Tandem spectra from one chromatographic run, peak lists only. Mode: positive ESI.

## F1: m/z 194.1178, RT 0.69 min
-----
78.9845:13
96.9951:173
107.0490:7
115.0057:13
120.0113:5
130.0498:6
135.0439:116
176.1101:89
194.1200:1000
-----

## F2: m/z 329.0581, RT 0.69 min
-----
97.0284:1000
122.9784:35
124.8970:48
138.9736:39
164.9888:30
194.9995:130
237.0103:313
311.0486:63
318.8965:38
329.0571:720
-----

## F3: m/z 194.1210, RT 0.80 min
-----
82.9334:23
96.9951:199
115.0057:16
118.9543:20
135.0439:34
141.9702:81
142.9781:56
170.9729:146
176.1099:94
194.1203:1000
-----

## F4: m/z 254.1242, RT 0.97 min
-----
125.0235:16
153.0031:51
171.0139:386
195.0502:41
195.1128:20
209.1282:16
236.0916:16
236.1312:16
237.1233:22
254.1234:1000
-----

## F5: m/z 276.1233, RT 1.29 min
-----
84.0445:63
102.0549:63
115.0753:33
126.0549:78
138.0549:194
144.0657:45
168.0657:42
216.1231:270
258.1131:43
276.1247:1000
-----

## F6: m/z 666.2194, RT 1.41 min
-----
153.0784:126
178.0861:224
190.0866:288
207.1132:122
212.0487:610
240.0438:557
276.1345:537
586.2059:247
604.2164:200
622.2282:1000
-----

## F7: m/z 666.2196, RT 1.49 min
-----
153.0785:139
178.0857:214
190.0859:328
207.1136:113
212.0491:505
240.0437:467
276.1349:429
586.2057:235
604.2182:201
622.2292:1000
-----

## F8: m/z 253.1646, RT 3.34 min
-----
89.0599:742
103.0753:815
147.0801:552
161.0959:625
170.0572:741
189.0894:596
207.0790:824
235.0704:583
235.0963:602
235.1464:1000
-----

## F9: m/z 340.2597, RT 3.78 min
-----
83.0493:109
96.0807:219
113.1072:121
114.0912:214
209.1649:483
227.1756:234
305.1025:91
322.2483:1000
323.1126:109
340.2550:963
-----

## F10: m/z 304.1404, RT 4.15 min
-----
109.0649:56
150.0774:1000
214.1345:110
241.1058:52
251.1277:71
258.1230:104
269.1016:53
269.1372:68
286.1289:88
304.1423:578
-----

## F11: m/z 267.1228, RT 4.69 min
-----
99.0440:1000
109.0648:393
149.0960:464
189.1273:550
191.1063:402
203.1057:470
207.1013:806
221.1165:582
231.1373:533
249.1126:595
-----

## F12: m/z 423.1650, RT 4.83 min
-----
109.0648:428
135.0805:424
299.1281:482
313.1437:479
341.1384:562
359.1495:735
377.1626:491
387.1414:657
405.1528:1000
406.1506:500
-----

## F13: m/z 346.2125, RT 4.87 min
-----
95.0491:55
99.0440:50
265.1420:73
267.1229:88
293.1382:103
311.1128:58
311.1483:86
328.1190:96
328.1578:97
346.2086:1000
-----

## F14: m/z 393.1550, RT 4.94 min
-----
241.1216:296
269.1178:348
311.1275:425
315.1236:302
317.1404:424
329.1387:610
347.1489:498
357.1331:465
375.1461:672
393.1516:1000
-----

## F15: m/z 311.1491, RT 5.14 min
-----
109.0648:191
127.0753:520
139.0753:385
229.1223:177
233.1172:1000
247.1327:432
265.1429:303
275.1281:497
293.1383:656
311.1449:618
-----

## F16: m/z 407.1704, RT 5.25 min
-----
255.1384:330
283.1334:318
297.1489:316
325.1438:427
343.1544:458
361.1685:275
371.1485:447
389.1129:302
389.1606:663
407.1651:1000
-----

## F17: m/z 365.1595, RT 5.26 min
-----
152.0707:886
164.0707:500
198.0760:601
241.1208:439
255.1124:838
273.1490:427
301.1148:439
301.1442:706
329.1392:603
347.1498:1000
-----

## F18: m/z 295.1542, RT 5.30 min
-----
95.0492:223
109.0648:258
119.0856:219
131.0855:251
147.0807:255
149.0961:292
161.0962:274
217.1221:238
277.1439:403
295.1508:1000
-----

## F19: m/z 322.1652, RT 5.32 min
-----
151.1116:74
154.0498:368
168.0654:166
216.1017:68
255.1253:100
276.1594:350
286.1449:104
304.1192:66
304.1544:510
322.1674:1000
-----

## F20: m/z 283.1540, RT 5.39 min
-----
95.0491:160
99.0440:1000
109.0647:183
123.0804:185
165.0908:217
205.1225:166
219.1018:217
247.1330:255
265.1064:182
265.1425:234
-----

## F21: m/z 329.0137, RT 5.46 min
-----
81.0699:72
93.0697:61
107.0853:58
109.0646:66
123.0803:59
294.1426:71
297.1241:68
311.0955:87
311.1355:71
329.0135:1000
-----

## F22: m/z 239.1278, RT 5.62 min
-----
99.0440:308
107.0855:334
125.0597:865
133.1011:332
175.1117:327
179.1065:404
193.1220:560
203.1064:560
221.1171:1000
239.1259:567
-----

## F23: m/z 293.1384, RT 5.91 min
-----
107.0854:276
109.1011:903
124.0756:389
159.1168:260
229.1221:335
233.1160:312
247.1325:604
258.1122:332
275.1284:647
293.1360:1000
-----

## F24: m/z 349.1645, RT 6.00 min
-----
109.0648:243
124.0757:270
243.1369:256
285.1488:353
303.1597:266
313.1437:240
313.1800:243
331.1541:501
331.1917:310
349.1622:1000
-----

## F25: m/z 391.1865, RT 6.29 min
-----
81.0349:71
99.0453:49
149.0233:438
241.1362:49
242.1049:223
257.1285:1000
327.1580:43
355.1537:43
373.1733:374
391.1829:842
-----

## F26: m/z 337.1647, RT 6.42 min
-----
93.0699:246
107.0855:305
109.0648:268
145.1010:247
157.1012:266
231.1014:395
273.1485:357
301.1433:316
319.1531:550
337.1616:1000
-----

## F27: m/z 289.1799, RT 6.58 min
-----
99.0441:564
119.0856:340
152.0704:357
161.0961:427
231.1377:588
257.1288:364
271.1024:361
271.1350:410
271.1694:530
289.1817:1000
-----

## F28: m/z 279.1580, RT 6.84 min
-----
95.0491:101
95.0855:105
109.1012:740
119.0854:104
123.0440:452
137.0960:184
145.1012:89
205.0858:262
261.1482:182
279.1569:1000
-----

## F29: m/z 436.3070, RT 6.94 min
-----
190.1085:1000
355.1572:63
355.1891:71
373.1616:87
383.1880:101
401.1582:129
401.1976:141
419.1690:102
419.2179:105
436.3078:412
-----

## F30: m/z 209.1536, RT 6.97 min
-----
107.0855:850
109.0648:812
109.1012:532
121.1011:819
133.1011:743
135.0803:673
149.0961:898
173.1325:723
191.1428:1000
209.1513:716
-----

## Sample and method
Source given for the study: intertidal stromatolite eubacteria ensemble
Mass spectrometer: Q Exactive
This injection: site: S8; material: pool water (dissolved organic matter); method: C18 reverse phase, positive ESI, Q Exactive; setting: stromatolite barrage pool
Title: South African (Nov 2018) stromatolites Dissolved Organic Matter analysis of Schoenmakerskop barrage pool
